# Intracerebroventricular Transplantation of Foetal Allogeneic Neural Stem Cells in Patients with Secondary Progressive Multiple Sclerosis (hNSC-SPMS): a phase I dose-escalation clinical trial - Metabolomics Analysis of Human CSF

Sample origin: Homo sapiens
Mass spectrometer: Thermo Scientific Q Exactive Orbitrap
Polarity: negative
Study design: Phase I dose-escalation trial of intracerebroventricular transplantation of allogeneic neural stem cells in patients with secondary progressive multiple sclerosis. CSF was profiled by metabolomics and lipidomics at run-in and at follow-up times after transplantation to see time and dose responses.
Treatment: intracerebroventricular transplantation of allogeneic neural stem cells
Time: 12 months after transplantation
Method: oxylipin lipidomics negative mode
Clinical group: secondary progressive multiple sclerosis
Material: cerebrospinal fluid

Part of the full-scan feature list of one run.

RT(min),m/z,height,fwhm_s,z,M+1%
4.66,367.0139,2.3e4,5,-,-
4.66,149.1986,2.2e4,3,-,-
4.66,564.3309,1.3e5,2,1,30
4.66,499.0721,4.5e4,4,1,40
4.66,446.0850,4.5e4,18,-,-
4.66,223.3764,3.8e4,3,-,-
4.66,121.0395,3.7e4,19,-,-
4.66,222.6791,2.7e4,2,-,-
4.66,162.0188,2.5e4,19,-,-
4.66,239.4452,2.2e4,3,-,-
4.67,241.0388,2.7e5,2,-,-
4.67,573.0909,1.9e5,2,1,42
4.67,282.9952,1.5e5,5,-,-
4.67,403.0922,6.6e4,2,1,30
4.67,317.0370,6.2e4,3,-,-
4.67,537.1143,6.1e4,2,1,47
4.67,627.1464,4.9e4,2,-,-
4.67,379.1890,4.3e4,2,-,-
4.67,449.0979,3.7e4,2,-,-
4.67,577.0859,3.4e4,2,-,-
4.67,303.9888,3.3e4,19,-,-
4.67,242.0378,2.9e4,3,-,-
4.67,284.9918,2.2e4,5,-,-
4.67,243.0356,2.2e4,2,-,-
4.68,399.2752,3.6e4,2,-,-
4.68,283.9943,2.5e4,7,-,-
4.68,165.0658,2.1e4,9,-,-
4.69,393.1720,1.9e5,8,1,21
4.69,527.0208,6.2e4,2,1,53
4.69,327.1906,6.0e4,9,-,-
4.69,461.1586,3.1e4,4,-,-
4.69,500.2786,3.0e4,2,-,-
4.69,507.0496,2.5e4,6,-,-
4.70,495.0491,2.6e5,2,1,40
4.70,299.2593,1.8e5,3,1,20
4.70,327.1802,1.2e5,8,-,-
4.70,449.0435,9.0e4,3,1,36
4.70,485.0202,5.3e4,2,1,34
4.70,367.2456,2.8e4,12,-,-
4.70,560.3806,2.2e4,3,-,-
4.70,183.0111,2.2e4,8,-,-
4.71,259.1189,4.5e4,2,-,-
4.72,389.0412,4.7e4,4,1,31
4.72,383.1430,3.6e4,8,1,29
4.72,493.0697,1.7e5,2,1,36
4.72,367.2161,7.4e4,2,1,20
4.72,450.0619,5.0e4,3,1,29
4.72,653.3019,4.2e4,2,1,41
4.72,361.1668,4.0e4,3,-,-
4.72,483.0408,3.7e4,2,-,-
4.72,289.9370,3.1e4,18,-,-
4.72,327.2542,2.5e4,3,-,-
4.72,328.1837,2.5e4,8,-,-
4.72,161.8931,2.2e4,18,-,-
4.73,291.2002,2.1e4,3,-,-
4.74,499.0722,4.3e4,3,1,34
4.74,509.1004,3.4e4,3,-,-
4.75,333.1380,4.0e4,4,-,-
4.75,411.2424,2.8e4,2,-,-
4.75,379.1435,2.6e4,3,-,-
4.77,451.0228,2.7e4,2,-,-
4.77,559.0387,2.5e4,3,1,59
4.77,295.0316,2.3e4,2,-,-
4.77,659.1182,1.5e5,2,1,53
4.77,525.0411,9.4e4,2,1,49
4.77,283.2644,5.1e4,20,-,-
4.77,571.0467,2.6e4,2,-,-
4.77,164.8947,2.2e4,18,-,-
4.78,649.0893,5.4e4,2,1,54
4.78,595.1015,3.0e4,2,1,47
4.78,434.9912,2.9e4,3,-,-
4.78,585.4488,2.4e4,3,-,-
4.78,613.1130,2.0e4,2,-,-
4.79,567.4379,3.2e5,4,1,33
4.79,166.0864,3.4e4,19,-,-
4.79,583.0291,3.3e4,3,-,-
4.79,133.0396,2.3e4,18,-,-
4.79,493.1241,1.7e5,2,1,37
4.79,463.2339,5.9e4,20,-,-
4.79,443.0627,5.5e4,1,-,-
4.79,743.1399,5.4e4,2,1,65
4.79,333.0491,3.8e4,2,-,-
4.79,359.0476,3.6e4,1,-,-
4.79,471.0801,3.6e4,1,-,-
4.79,627.4954,2.9e4,2,-,-
4.79,479.1085,2.7e4,2,-,-
4.80,331.0527,3.1e5,2,-,-
4.80,313.0423,2.3e5,3,-,-
4.80,407.0865,1.8e5,2,1,20
4.80,685.1160,1.0e5,1,1,55
4.80,339.2904,7.4e4,2,-,-
4.80,332.0521,6.6e4,2,-,-
4.80,477.0750,6.2e4,1,-,-
4.80,671.4168,4.2e4,1,-,-
4.80,305.2154,2.7e4,2,-,-
4.80,433.1023,4.9e4,1,-,-
4.80,417.0710,4.5e4,2,-,-
4.81,433.0116,1.2e5,4,-,-
4.81,540.3312,1.6e5,3,-,-
4.81,227.0036,1.6e5,4,-,-
4.81,297.2436,1.2e5,2,-,-
4.82,551.1476,2.7e5,4,1,46
4.82,239.6704,1.9e5,3,-,-
4.82,613.0760,1.7e5,3,-,-
4.82,118.9609,1.6e5,1,-,-
4.82,505.0517,9.2e4,3,-,-
4.82,135.0471,2.9e5,4,-,-
4.82,226.0068,2.7e5,3,-,-
4.82,169.0336,2.5e5,2,-,-
4.82,431.0325,1.9e5,3,-,-
4.82,224.6737,1.8e5,2,-,-
4.82,103.0386,1.6e5,40,-,-
4.82,449.0439,1.5e5,5,-,-
4.82,147.0291,1.2e5,3,-,-
4.82,213.1490,1.1e5,4,-,-
4.82,222.3179,1.1e5,3,-,-
4.82,192.9800,1.1e5,3,-,-
4.82,307.0348,1.0e5,4,-,-
4.83,210.0659,2.8e5,3,-,-
4.83,223.6770,2.1e5,3,-,-
4.83,207.0869,1.6e5,3,-,-
4.83,242.0385,1.5e5,3,-,-
4.83,224.6707,1.1e5,3,-,-
4.83,152.9670,8.7e4,3,-,-
4.83,243.0354,2.3e5,2,-,-
4.83,221.0485,2.0e5,3,-,-
4.84,377.0381,2.3e5,3,-,-
4.84,137.0264,2.1e5,2,-,-
4.84,282.9946,2.0e5,3,-,-
4.84,271.0128,2.9e5,2,-,-
4.84,526.0900,9.8e4,2,-,-
4.85,222.9326,9.2e4,2,-,-
4.85,180.9722,5.8e4,8,-,-
4.85,160.8917,4.5e4,25,-,-
4.85,584.0294,4.1e4,2,-,-
4.85,121.0394,3.4e4,25,-,-
4.86,191.0190,8.4e4,26,-,-
4.87,613.0759,1.1e5,2,1,62
4.87,653.3019,8.0e4,1,-,-
4.87,729.1784,7.1e4,25,-,-
4.87,115.0387,6.9e4,26,-,-
4.87,659.0814,6.5e4,1,-,-
4.87,101.9324,4.1e4,13,-,-
4.87,315.0580,2.4e5,3,-,-
4.87,423.0740,1.7e5,2,1,27
4.87,505.0515,9.7e4,4,-,-
4.87,659.0273,8.4e4,4,1,65
4.87,316.0575,5.5e4,2,-,-
4.87,583.0290,4.9e4,2,-,-
4.87,125.0343,4.6e4,3,-,-
4.88,299.2589,9.7e4,3,-,-
4.88,586.9874,4.0e4,3,-,-
4.88,317.0546,3.4e4,2,-,-
4.88,300.0254,1.3e5,7,-,-
4.88,249.1492,5.1e4,2,-,-
4.88,120.0553,4.7e4,2,-,-
4.88,201.1128,3.7e4,2,-,-
4.88,658.1579,3.5e4,6,-,-
4.88,241.1807,3.2e4,22,-,-
4.88,105.0444,2.9e4,24,-,-
4.88,171.0190,2.8e4,4,-,-
4.88,183.1133,2.4e4,3,-,-
4.89,301.0232,1.1e5,6,-,-
4.89,429.2974,4.0e4,2,-,-
4.89,225.3775,3.8e4,1,-,-
4.89,168.1020,2.9e4,14,-,-
4.89,483.0407,8.8e4,2,1,38
4.89,224.3782,3.9e4,2,-,-
4.89,241.4474,2.5e4,1,-,-
4.90,657.1584,5.4e4,15,-,-
4.90,121.0282,5.3e4,14,-,-
4.90,451.0582,4.7e4,2,-,-
4.90,509.0645,2.3e4,2,-,-
4.90,185.0812,2.2e4,23,-,-
4.90,269.1509,2.0e4,23,-,-
4.90,162.0187,2.7e4,24,-,-
4.90,571.1115,2.2e4,11,-,-
4.90,222.9332,2.1e4,2,-,-
4.90,156.0656,2.0e4,7,-,-
4.91,337.2057,1.5e5,3,1,18
4.91,187.1332,2.6e4,23,-,-
4.91,144.0655,2.5e4,24,-,-
4.91,124.0391,2.1e4,16,-,-
4.91,633.0578,2.1e4,1,-,-
4.92,597.0810,1.9e5,2,1,48
4.92,566.3465,7.9e4,2,1,29
4.92,131.0702,3.9e4,24,-,-
4.92,159.1017,2.3e4,24,-,-
4.92,192.9281,2.0e4,13,-,-
4.92,133.0396,2.5e4,23,-,-
4.93,467.1235,7.4e4,3,1,27
4.93,369.3008,7.3e4,2,1,20
4.93,137.0709,4.5e4,25,-,-
4.93,743.1400,3.8e4,15,-,-
4.93,156.8939,3.3e4,24,-,-
4.93,215.0092,3.0e4,23,-,-
4.93,638.3676,2.4e4,6,-,-
4.93,520.3853,2.2e4,2,-,-
4.93,215.0922,2.0e4,22,-,-
4.93,445.3171,4.0e4,3,-,-
4.94,441.0326,1.4e5,3,1,31
4.94,228.9657,8.3e4,3,-,-
4.94,608.3183,7.3e4,3,1,34
4.94,123.0551,4.9e4,25,-,-
4.94,731.1773,3.1e4,23,-,-
4.94,509.1004,2.5e5,3,1,41
4.94,499.0720,2.4e5,3,1,34
4.94,301.0057,2.4e5,3,-,-
4.94,645.0659,1.9e5,3,1,66
4.94,419.0508,1.8e5,3,1,33
4.94,553.1271,1.3e5,2,1,38
4.94,343.0526,1.3e5,3,1,22
4.94,347.2439,1.1e5,2,1,23
4.94,635.0365,7.8e4,2,1,47
4.94,271.0131,6.0e4,2,-,-
4.94,480.3094,6.0e4,3,1,26
4.94,377.0379,4.7e4,3,-,-
4.94,530.3021,4.6e4,3,-,-
4.94,302.0051,4.6e4,2,-,-
4.94,491.0901,4.1e4,2,-,-
4.94,223.3785,3.5e4,4,-,-
4.94,303.0025,3.4e4,3,-,-
4.94,667.0474,3.0e4,2,1,65
4.94,347.0112,2.9e4,3,-,-
4.94,337.2154,2.9e4,2,-,-
4.94,216.1237,2.8e4,25,-,-
4.94,567.1423,2.5e4,3,-,-
4.94,418.9592,2.4e4,3,-,-
4.94,713.0536,2.2e4,2,-,-
4.94,689.0924,2.1e4,2,-,-
4.95,407.1874,9.8e4,8,1,27
4.95,341.1956,7.7e4,8,-,-
4.95,509.0084,5.7e4,3,1,41
4.95,526.0909,3.0e4,3,-,-
4.95,409.1358,2.7e4,3,-,-
4.96,583.0290,7.5e4,3,1,40
4.96,397.1586,2.3e4,6,-,-
4.96,541.0363,2.0e4,4,-,-
4.96,647.1087,3.1e4,3,1,61
4.97,341.2696,2.8e4,3,-,-
4.97,270.2154,2.8e4,6,-,-
4.98,635.4254,5.7e4,3,1,39
4.98,585.4488,3.1e4,3,-,-
4.98,125.0708,2.8e4,24,-,-
4.98,289.9368,2.3e4,21,-,-
4.98,307.1950,6.1e4,3,1,25
4.98,627.4959,2.6e4,4,1,43
4.99,158.8921,2.0e4,14,-,-
4.99,381.2318,7.8e4,3,1,25
5.00,597.0811,2.0e5,2,1,52
5.00,423.0741,1.7e5,3,1,29
5.00,643.0866,7.2e4,3,1,53
5.00,472.3281,4.4e4,3,-,-
5.00,237.0437,2.9e4,2,-,-
5.00,303.9887,2.7e4,22,-,-
5.00,633.0579,2.3e4,2,-,-
5.00,744.1405,2.2e4,21,-,-
5.00,567.1425,2.0e4,3,-,-
5.01,499.0722,2.5e5,2,1,40
5.01,140.0705,7.7e4,25,-,-
5.01,477.1290,3.7e4,4,-,-
5.01,727.4436,3.6e4,2,1,52
5.01,173.0810,3.3e4,15,-,-
5.01,526.0906,2.8e4,2,-,-
5.01,509.0243,2.1e4,2,-,-
5.01,127.0388,2.0e4,18,-,-
5.01,343.0526,2.7e5,3,1,22
5.01,441.0327,2.1e5,3,1,30
5.01,228.9658,1.9e5,3,-,-
5.01,271.0132,1.0e5,3,-,-
5.01,553.1274,8.6e4,3,1,46
5.01,302.0048,8.6e4,3,-,-
5.01,377.0378,7.3e4,3,-,-
5.01,378.2762,6.7e4,25,-,-
5.01,303.0025,5.9e4,3,-,-
5.01,347.0113,5.8e4,2,-,-
5.01,316.9479,3.5e4,13,-,-
5.01,229.9651,2.6e4,2,-,-
5.01,116.9196,2.5e4,23,-,-
5.01,503.0667,2.4e4,4,-,-
5.01,389.0583,2.3e4,2,-,-
5.02,156.9800,4.4e4,18,-,-
5.02,255.1963,3.4e4,24,-,-
5.02,391.0563,2.0e4,1,-,-
5.02,255.2329,2.0e5,5,1,18
5.02,347.2440,1.4e5,2,1,17
5.02,283.2644,1.2e5,3,1,20
5.02,224.0321,1.1e5,9,-,-
5.02,544.3856,1.1e5,3,1,36
5.02,299.2016,9.9e4,2,1,26
5.02,593.4538,7.5e4,4,1,44
5.02,227.2012,6.7e4,2,-,-
5.02,323.2204,5.3e4,4,-,-
5.02,337.2150,4.3e4,3,-,-
5.02,506.3244,3.9e4,3,-,-
5.02,425.2581,3.6e4,3,-,-
5.02,452.2782,3.3e4,2,-,-
5.02,351.2518,2.9e4,3,-,-
5.02,551.1116,2.2e4,3,-,-
5.02,241.2169,2.1e4,12,-,-
5.03,226.0064,2.0e5,6,1,10
5.03,431.0326,6.8e4,7,1,32
5.03,634.3341,5.5e4,2,-,-
5.03,451.0592,4.0e4,4,-,-
5.03,446.1610,3.4e4,3,-,-
5.03,227.1651,3.3e4,13,-,-
5.03,208.9757,3.1e4,6,-,-
5.03,556.3176,3.0e4,3,-,-
5.03,429.2855,2.9e4,6,-,-
5.03,469.2842,2.6e4,2,-,-
5.03,281.2487,2.4e4,4,-,-
5.03,315.2542,2.2e4,11,-,-
5.04,647.1099,2.8e5,2,1,53
5.04,483.0408,1.7e5,5,1,32
5.04,613.0751,8.5e4,3,1,48
5.04,307.0473,8.3e4,2,-,-
5.04,653.4064,6.5e4,2,1,38
5.04,159.0085,4.1e4,2,-,-
5.04,178.0978,4.1e4,24,-,-
5.04,674.1286,3.9e4,2,1,63
5.04,233.0280,3.6e4,2,-,-
5.04,291.0161,3.2e4,3,-,-
5.04,701.1647,2.7e4,2,-,-
5.04,171.0655,2.3e4,15,-,-
5.04,317.0546,2.0e4,7,-,-
5.04,509.1005,1.3e5,4,-,-
5.04,356.1868,2.8e4,2,-,-
5.04,659.0817,2.1e4,2,1,56
5.05,569.0677,1.6e5,3,1,44
5.05,166.0864,3.3e4,24,-,-
5.05,433.0117,7.3e4,4,1,35
5.05,375.0250,6.5e4,11,1,32
5.05,559.0385,5.0e4,2,1,47
5.05,342.2650,2.6e4,3,-,-
5.06,664.4203,4.8e4,2,1,30
5.07,299.2592,4.9e4,3,-,-
5.07,553.0364,2.1e4,4,-,-
5.07,507.0306,5.5e4,14,-,-
5.07,486.0381,2.5e4,5,-,-
5.08,537.0958,6.3e4,3,1,43
5.08,223.3756,4.6e4,3,-,-
5.08,502.3752,3.9e4,2,-,-
5.08,165.2611,3.1e4,3,-,-
5.09,222.6833,2.7e4,2,-,-
5.09,598.0811,4.6e4,3,-,-
5.10,531.3175,7.7e4,3,1,31
5.10,641.0172,3.6e4,3,-,-
5.10,607.0006,2.4e4,4,-,-
5.10,478.2939,2.1e4,4,-,-
5.11,347.0112,2.3e5,3,1,25
5.11,274.9718,1.4e5,3,-,-
5.11,699.0766,1.1e5,5,1,69
5.11,305.9635,1.1e5,3,-,-
5.11,581.0474,5.5e4,3,1,55
5.11,589.0702,4.9e4,2,1,55
5.11,564.3444,4.4e4,3,-,-
5.11,643.0584,2.8e4,3,-,-
5.11,533.0050,2.4e4,3,-,-
5.11,234.9214,2.3e4,3,-,-
5.11,537.0774,2.0e4,2,-,-
5.11,453.0365,3.0e5,3,1,25
5.11,579.0650,2.6e5,3,1,28
5.11,539.0934,2.2e5,3,1,47
5.11,232.9244,2.1e5,3,-,-
5.11,671.1002,1.9e5,2,1,59
5.11,602.0891,1.6e5,3,1,48
5.11,418.9590,1.5e5,2,1,32
5.11,465.0560,1.4e5,3,1,29
5.11,350.9698,1.4e5,3,1,26
5.11,667.0483,1.2e5,2,1,63
5.11,507.0020,1.1e5,3,1,38
5.11,731.0668,1.1e5,3,1,57
5.11,653.0863,1.0e5,3,1,40
5.11,240.0635,9.6e4,3,-,-
5.11,306.9610,7.7e4,2,-,-
5.11,623.1260,6.8e4,4,1,41
5.11,627.1092,5.7e4,3,1,54
5.11,615.1098,3.7e4,3,-,-
5.11,713.0533,3.6e4,2,-,-
5.11,317.0185,3.6e4,2,-,-
5.11,490.9986,3.3e4,2,-,-
5.11,643.0152,3.0e4,2,-,-
5.11,563.0359,2.8e4,2,-,-
5.11,638.1258,2.7e4,3,-,-
5.11,471.0249,2.6e4,3,-,-
5.11,637.0681,2.1e4,2,-,-
5.11,268.9428,2.0e4,2,-,-
5.12,671.2681,3.2e5,3,1,40
5.12,645.0662,1.8e5,3,1,58
5.12,635.0375,1.7e5,3,1,58
5.12,491.0904,9.9e4,3,1,43
5.12,393.0169,7.5e4,3,1,20
5.12,701.4275,7.4e4,2,1,50
5.12,643.1413,6.9e4,4,1,56
5.12,561.0571,5.7e4,3,1,55
5.12,527.0208,4.3e4,3,1,33
5.12,698.2869,3.6e4,3,-,-
5.12,539.0125,3.6e4,3,-,-
5.12,611.1340,3.6e4,3,-,-
5.12,233.9240,3.5e4,3,-,-
